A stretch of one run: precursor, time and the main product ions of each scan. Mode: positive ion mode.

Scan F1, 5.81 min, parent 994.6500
m/e	RA
199.163	19
201.107	15
227.161	29
229.103	17
245.174	12
310.190	34
328.181	30
328.199	29
342.194	17
423.278	28
441.272	52
442.278	13
536.363	19
554.373	40
555.374	15
653.447	16
667.444	12
669.411	13
685.451	100
686.455	41
881.565	15
994.649	72

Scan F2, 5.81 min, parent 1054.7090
m/e	RA
86.068	9
199.163	9
227.160	27
229.106	8
328.176	23
360.205	8
370.251	81
371.254	15
441.266	55
442.269	16
459.279	14
483.339	100
484.344	35
554.352	11
572.366	11
596.427	72
597.428	30
598.433	8
685.451	75
686.453	30
695.497	34
696.496	17

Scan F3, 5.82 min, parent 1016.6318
m/e	RA
707.434	1
772.460	1
1016.633	100

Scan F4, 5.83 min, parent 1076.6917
m/e	RA
299.246	2
516.798	2
523.469	4
707.432	4
708.450	2
832.510	6
836.479	4
1016.607	2
1060.606	2
1074.679	11
1076.689	100

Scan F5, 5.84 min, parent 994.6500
m/e	RA
86.069	18
199.164	18
201.107	14
227.160	43
229.103	18
245.172	16
310.191	39
328.180	28
328.195	26
342.194	20
360.206	15
423.279	35
441.270	63
536.365	23
554.374	46
555.376	14
653.449	18
685.450	100
686.453	41
881.565	19
976.637	15
994.650	85

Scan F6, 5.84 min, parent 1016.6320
m/e	RA
707.440	1
772.454	1
903.546	1
1016.632	100

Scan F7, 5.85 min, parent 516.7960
m/e	RA
86.069	9
181.143	5
283.250	6
284.254	6
307.102	6
345.699	6
358.710	17
359.207	8
362.199	9
362.695	20
363.160	15
364.167	5
394.703	31
395.204	10
395.708	5
420.231	5
460.251	59
460.752	27
461.254	17
508.290	5
515.283	6
516.796	100

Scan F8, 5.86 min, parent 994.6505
m/e	RA
86.069	18
199.163	18
227.161	41
229.103	16
245.173	17
310.192	33
328.180	31
342.193	24
360.205	14
423.280	32
441.272	60
442.274	14
536.367	20
554.374	45
555.377	14
653.446	21
667.446	15
669.409	16
685.452	100
686.455	46
881.565	15
994.651	88

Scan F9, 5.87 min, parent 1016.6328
m/e	RA
707.438	1
772.456	1
903.542	1
1016.633	100

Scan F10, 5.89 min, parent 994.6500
m/e	RA
199.165	13
201.107	12
227.160	28
229.102	15
245.169	14
310.193	31
328.179	28
328.200	27
342.193	18
423.282	27
441.270	40
442.273	13
536.365	22
554.370	37
653.444	14
667.440	14
669.407	15
685.452	100
686.453	35
881.568	13
976.639	18
994.646	75

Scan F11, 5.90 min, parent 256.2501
m/e	RA
88.050	12
102.065	5
256.249	100

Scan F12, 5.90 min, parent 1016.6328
m/e	RA
299.038	1
772.462	1
1016.632	100

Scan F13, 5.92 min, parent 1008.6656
m/e	RA
86.069	11
199.164	12
227.161	25
229.103	14
245.172	12
324.207	25
328.177	21
342.198	14
342.218	19
437.296	21
441.266	47
455.305	30
550.383	15
554.354	17
568.393	30
667.459	17
683.424	14
685.450	100
686.453	34
895.580	15
990.655	13
1008.665	98

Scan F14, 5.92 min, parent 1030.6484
m/e	RA
1030.648	100

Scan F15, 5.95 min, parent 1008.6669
m/e	RA
86.069	13
199.164	13
227.161	32
229.103	14
245.172	12
324.207	28
328.177	23
342.215	19
360.205	12
437.296	25
441.266	47
455.305	36
550.384	16
554.354	17
568.394	31
667.457	19
683.425	12
685.451	100
686.454	37
895.580	15
990.656	13
1008.667	91

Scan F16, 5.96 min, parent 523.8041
m/e	RA
86.069	22
132.081	5
269.130	6
352.709	5
361.163	5
362.192	16
362.694	15
365.718	40
366.219	19
392.706	4
401.715	22
402.213	11
402.713	10
410.718	12
411.218	10
467.261	61
467.763	32
468.262	10
492.251	4
510.263	7
521.312	6
523.802	100

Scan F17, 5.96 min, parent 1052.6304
m/e	RA
227.162	1
245.173	2
328.181	2
342.196	2
366.223	2
441.268	3
479.308	2
483.338	1
592.397	2
685.453	6
686.454	2
710.449	3
729.415	1
1030.644	6
1031.647	3
1032.666	1
1034.621	8
1035.624	3
1048.678	1
1049.618	2
1050.680	3
1052.631	100

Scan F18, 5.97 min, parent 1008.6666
m/e	RA
86.069	15
199.164	14
227.160	33
229.103	16
245.172	14
324.208	31
328.177	25
342.214	23
360.205	14
437.296	29
441.266	54
442.269	13
455.306	37
550.383	18
554.354	18
568.394	35
667.458	19
685.450	100
686.453	39
895.580	17
990.654	13
1008.666	88

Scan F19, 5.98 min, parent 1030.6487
m/e	RA
707.435	1
786.464	1
1030.648	100

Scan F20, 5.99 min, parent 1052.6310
m/e	RA
328.176	2
370.257	1
441.263	3
479.307	2
483.343	1
526.351	1
554.359	1
592.394	2
685.453	4
686.459	2
691.464	1
710.444	3
729.407	1
1030.654	6
1031.649	3
1034.623	6
1035.624	3
1036.620	2
1048.600	1
1049.618	2
1050.679	2
1052.631	100

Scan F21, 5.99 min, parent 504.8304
m/e	RA
86.069	21
102.032	8
130.027	8
195.157	6
199.164	29
201.108	25
227.159	32
229.103	7
245.174	10
324.206	16
328.177	19
342.214	13
389.240	7
395.255	7
441.265	16
441.305	11
455.308	11
459.318	9
485.293	10
501.375	33
502.376	81
503.309	100

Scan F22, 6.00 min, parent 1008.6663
m/e	RA
86.069	14
199.164	15
227.160	34
229.104	18
245.173	13
324.208	33
328.178	25
342.215	23
437.296	26
441.266	53
455.306	36
550.384	18
554.354	17
568.395	36
569.398	13
667.459	21
683.422	13
685.451	100
686.455	36
895.581	15
990.652	12
1008.665	81

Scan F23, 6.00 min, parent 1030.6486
m/e	RA
707.429	1
786.463	1
1030.648	100

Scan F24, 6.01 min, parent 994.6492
m/e	RA
86.069	19
199.164	19
227.159	50
324.206	36
328.177	40
342.195	26
346.189	18
437.296	27
441.269	69
442.267	26
455.306	49
554.371	37
568.396	26
572.362	19
667.462	26
669.413	20
671.436	100
672.437	45
685.447	30
895.583	20
976.634	18
994.649	93

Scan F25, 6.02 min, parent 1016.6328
m/e	RA
182.987	1
686.446	1
699.461	2
1012.677	1
1013.629	1
1016.634	100

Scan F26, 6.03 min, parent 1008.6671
m/e	RA
86.069	17
199.164	15
201.107	16
227.160	40
229.103	16
245.173	16
324.207	32
328.176	26
342.213	22
437.295	30
441.266	52
455.305	38
550.384	18
554.355	17
568.395	43
569.395	13
667.458	17
683.425	16
685.450	100
686.453	42
895.582	18
1008.666	95

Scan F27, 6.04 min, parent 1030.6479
m/e	RA
707.435	1
786.466	1
1030.649	100

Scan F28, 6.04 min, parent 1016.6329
m/e	RA
199.163	3
227.160	6
324.209	8
342.195	8
360.202	4
437.292	6
455.283	9
457.259	3
550.382	8
568.376	5
681.477	5
699.469	14
700.466	3
796.512	3
909.594	5
994.687	3
1012.688	4
1016.632	100

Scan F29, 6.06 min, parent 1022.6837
m/e	RA
199.163	22
227.160	45
229.104	15
324.209	24
342.193	51
360.202	16
437.290	26
441.268	21
455.290	66
550.383	28
568.390	34
569.395	17
582.410	20
586.381	16
681.478	25
683.425	16
685.449	43
699.466	88
700.470	40
909.591	25
1004.671	22
1022.683	100

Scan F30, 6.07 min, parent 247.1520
m/e	RA
83.033	6
120.057	15
124.064	100
125.067	7
148.066	24
154.054	8
165.094	8
172.094	4
189.091	5

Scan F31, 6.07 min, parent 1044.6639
m/e	RA
185.144	1
227.159	1
441.272	1
442.276	1
443.272	1
467.347	1
468.350	1
582.439	1
685.443	1
687.451	1
688.469	1
690.384	1
703.401	1
704.410	1
721.442	1
800.494	1
1030.641	1
1041.547	1
1041.649	1
1042.635	1
1044.663	100

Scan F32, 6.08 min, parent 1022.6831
m/e	RA
86.069	13
227.160	34
229.103	14
245.172	12
328.177	17
338.225	25
342.193	19
356.236	17
441.265	39
451.313	21
469.323	25
554.353	17
564.401	14
582.409	31
583.416	13
681.483	17
685.450	100
686.455	41
697.441	12
699.467	13
909.599	16
1022.683	93

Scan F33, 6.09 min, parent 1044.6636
m/e	RA
707.429	1
800.487	1
1044.664	100

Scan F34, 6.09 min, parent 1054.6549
m/e	RA
86.070	12
217.121	11
227.165	14
245.118	14
328.179	15
346.132	20
352.239	30
370.252	17
441.265	18
459.220	34
465.330	19
483.339	35
572.304	15
596.428	18
614.383	16
685.393	13
703.407	82
704.409	51
941.569	18
1044.665	12
1052.630	100
1054.653	88

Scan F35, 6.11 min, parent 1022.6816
m/e	RA
86.069	12
227.161	31
229.103	15
245.172	11
328.177	24
338.224	27
342.193	14
356.235	20
360.205	11
441.266	50
442.269	11
451.312	24
469.323	33
554.352	16
564.400	15
582.410	33
681.481	15
685.451	100
686.453	39
909.594	14
1004.671	13
1022.682	97

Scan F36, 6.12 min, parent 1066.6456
m/e	RA
289.136	1
441.270	1
724.460	2
725.472	1
729.406	1
1022.676	1
1023.673	1
1030.630	1
1044.670	6
1045.677	3
1046.664	2
1048.634	5
1049.639	3
1050.639	1
1060.616	1
1062.640	2
1063.524	1
1063.629	2
1063.712	1
1064.611	2
1066.646	100

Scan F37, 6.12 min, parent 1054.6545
m/e	RA
201.105	11
217.122	13
245.119	15
328.175	15
344.193	11
352.240	28
360.208	10
370.251	20
441.265	12
459.222	40
501.296	11
572.312	16
614.386	18
703.407	71
704.412	30
713.451	11
941.568	14
1044.663	100
1045.673	42
1046.668	15
1052.637	24
1054.654	64

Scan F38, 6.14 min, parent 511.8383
m/e	RA
84.017	18
86.070	77
102.030	25
130.026	20
185.146	24
199.164	75
201.106	57
209.174	57
227.160	100
229.103	37
256.250	38
283.251	28
310.229	27
328.178	61
338.223	69
339.225	22
342.194	60
356.236	36
395.258	17
441.268	33
451.312	20
469.321	19

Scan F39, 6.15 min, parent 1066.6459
m/e	RA
684.474	2
685.457	1
724.462	3
725.457	1
729.423	2
1022.681	1
1044.665	3
1045.674	3
1048.637	7
1049.635	3
1050.639	2
1062.636	3
1063.648	2
1066.647	100

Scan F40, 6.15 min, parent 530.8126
m/e	RA
86.069	10
222.117	5
350.703	5
359.717	6
361.668	5
362.192	22
362.701	5
372.725	31
373.232	9
373.705	5
408.719	29
409.221	10
409.726	9
417.719	11
418.221	8
418.734	6
474.268	43
474.771	33
475.274	12
510.253	6
521.800	5
530.812	100

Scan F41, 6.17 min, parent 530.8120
m/e	RA
86.070	10
337.210	6
338.225	6
361.167	6
362.196	21
362.698	14
363.193	5
372.725	45
373.229	14
373.735	7
408.720	38
409.221	23
417.718	12
418.226	6
451.272	6
451.770	5
474.270	58
474.768	45
475.272	12
510.258	9
529.285	8
530.811	100

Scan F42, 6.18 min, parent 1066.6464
m/e	RA
387.146	1
685.460	2
717.419	1
724.462	2
725.458	1
729.413	1
1030.614	1
1031.630	1
1032.615	1
1044.663	2
1045.671	4
1048.632	7
1049.643	3
1050.626	2
1062.652	2
1063.640	1
1064.618	1
1066.646	100

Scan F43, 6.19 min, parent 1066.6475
m/e	RA
684.478	1
724.461	1
725.453	1
729.427	1
730.402	1
968.641	1
1022.695	1
1030.643	1
1031.635	1
1044.660	4
1045.662	3
1046.656	1
1048.637	7
1049.649	3
1050.639	1
1062.656	2
1063.626	1
1063.682	1
1066.646	100

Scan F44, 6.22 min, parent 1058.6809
m/e	RA
814.496	1
1044.665	1
1045.664	1
1058.679	100

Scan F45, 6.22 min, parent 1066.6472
m/e	RA
684.467	2
724.462	3
738.473	1
1030.645	3
1036.677	2
1044.666	11
1045.665	9
1046.675	4
1047.668	2
1048.646	10
1049.630	7
1058.677	20
1059.686	11
1060.662	3
1061.685	3
1062.695	18
1063.695	6
1066.648	100

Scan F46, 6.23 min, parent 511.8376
m/e	RA
102.030	8
130.028	11
199.159	17
201.102	8
227.158	13
229.104	11
256.250	100
257.255	8
274.262	13
283.251	75
284.253	12
311.280	16
328.176	25
338.224	16
342.191	8
441.262	10
442.274	9
451.316	9
469.340	8
509.259	13
509.305	11
509.352	10

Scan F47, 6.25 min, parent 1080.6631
m/e	RA
686.445	2
711.405	2
1036.680	2
1037.710	2
1058.667	3
1059.676	2
1062.645	8
1063.650	3
1064.674	2
1076.638	6
1077.668	4
1078.632	2
1080.662	100

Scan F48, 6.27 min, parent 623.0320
m/e	RA
269.924	4
287.934	4
289.931	7
290.917	4
329.949	4
331.945	12
333.941	4
351.951	9
373.956	4
393.964	22
395.958	4
413.971	15
415.965	13
455.982	21
457.981	7
475.989	20
477.985	41
478.978	4
540.004	100
541.008	11
558.016	32
623.032	86

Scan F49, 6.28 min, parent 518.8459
m/e	RA
84.017	28
86.069	92
102.029	28
130.027	31
132.080	21
185.146	22
199.164	91
201.105	57
205.179	30
213.143	23
223.190	22
227.160	100
229.103	45
245.174	23
324.243	27
328.176	72
342.195	52
352.241	60
370.250	40
371.255	21
441.266	44
483.340	29

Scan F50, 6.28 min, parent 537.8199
m/e	RA
86.069	7
222.114	5
256.252	31
282.266	6
283.252	7
284.285	10
311.290	13
355.065	5
356.053	5
362.196	13
366.727	10
379.735	18
380.237	20
415.725	14
416.228	20
416.725	7
481.279	52
481.779	31
482.277	10
537.819	100

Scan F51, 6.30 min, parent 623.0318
m/e	RA
269.925	5
289.931	8
290.915	5
291.928	4
311.937	4
331.944	13
351.952	9
353.948	5
373.956	4
393.964	27
395.960	5
413.970	16
415.966	16
455.983	21
457.980	6
475.989	23
477.985	39
540.004	100
541.007	9
558.016	36
559.017	4
623.032	89

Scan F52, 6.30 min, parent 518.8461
m/e	RA
84.017	22
86.069	100
102.029	27
130.027	27
149.111	17
199.164	95
200.168	17
201.107	68
213.144	25
215.086	21
223.190	29
227.161	86
229.103	25
245.173	29
328.176	63
342.195	31
352.241	44
370.252	33
371.257	18
441.265	35
442.266	19
465.330	18

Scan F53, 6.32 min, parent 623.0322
m/e	RA
269.925	4
289.932	9
290.916	4
291.928	5
329.949	4
331.945	12
351.951	9
352.936	4
353.948	6
373.957	4
393.964	22
395.962	5
413.972	14
415.967	15
455.982	20
457.978	6
475.989	26
477.986	38
540.004	100
541.007	9
558.015	33
623.031	85

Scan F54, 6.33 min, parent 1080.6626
m/e	RA
698.484	1
729.417	2
738.477	2
1044.654	1
1045.633	1
1058.681	3
1059.684	3
1060.692	1
1062.644	6
1063.661	2
1064.655	1
1076.693	1
1077.707	1
1080.662	100

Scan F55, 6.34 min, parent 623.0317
m/e	RA
269.924	5
287.937	5
289.931	8
290.917	5
291.928	4
331.944	12
333.940	5
351.952	9
353.948	6
373.957	5
393.964	25
395.959	5
413.971	17
415.966	14
455.983	19
457.978	7
475.990	26
477.985	40
540.004	100
541.007	8
558.013	32
623.031	83

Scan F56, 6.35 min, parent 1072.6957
m/e	RA
721.447	1
828.516	1
1058.679	2
1059.682	2
1060.681	1
1066.645	1
1068.653	1
1069.655	1
1072.695	100

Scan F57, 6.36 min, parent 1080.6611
m/e	RA
729.419	2
738.463	2
740.480	1
983.681	1
1044.643	1
1058.683	4
1059.682	5
1060.694	1
1062.651	7
1063.642	3
1064.650	1
1066.647	1
1072.691	4
1073.696	2
1076.695	4
1077.675	1
1080.663	100

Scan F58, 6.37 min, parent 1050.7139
m/e	RA
86.069	16
199.164	16
227.161	35
229.103	17
245.172	16
342.193	41
352.241	28
370.251	19
455.282	56
456.284	15
465.328	25
483.339	36
568.370	19
578.414	16
586.383	14
596.426	35
699.466	100
700.470	38
709.513	15
937.627	20
1046.669	20
1050.714	77

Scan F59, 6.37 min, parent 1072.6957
m/e	RA
721.451	1
828.518	1
1058.680	2
1059.672	1
1072.695	100

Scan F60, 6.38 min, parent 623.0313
m/e	RA
125.968	4
269.923	5
287.936	5
289.931	8
290.915	6
329.948	4
331.944	14
351.952	9
353.948	5
373.956	5
393.964	24
395.962	4
413.972	13
415.966	16
455.982	20
457.978	7
475.990	25
477.985	40
540.003	100
541.006	10
558.016	35
623.032	90

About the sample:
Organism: Bacillus sp.
Mass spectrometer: impact HD
Material: culture extract of skin isolate
Setting: human skin isolate
Medium: TSB
Extract: SPE HLB, 100% MeOH elution
Project: Human Skin Microbiome Isolates
MassIVE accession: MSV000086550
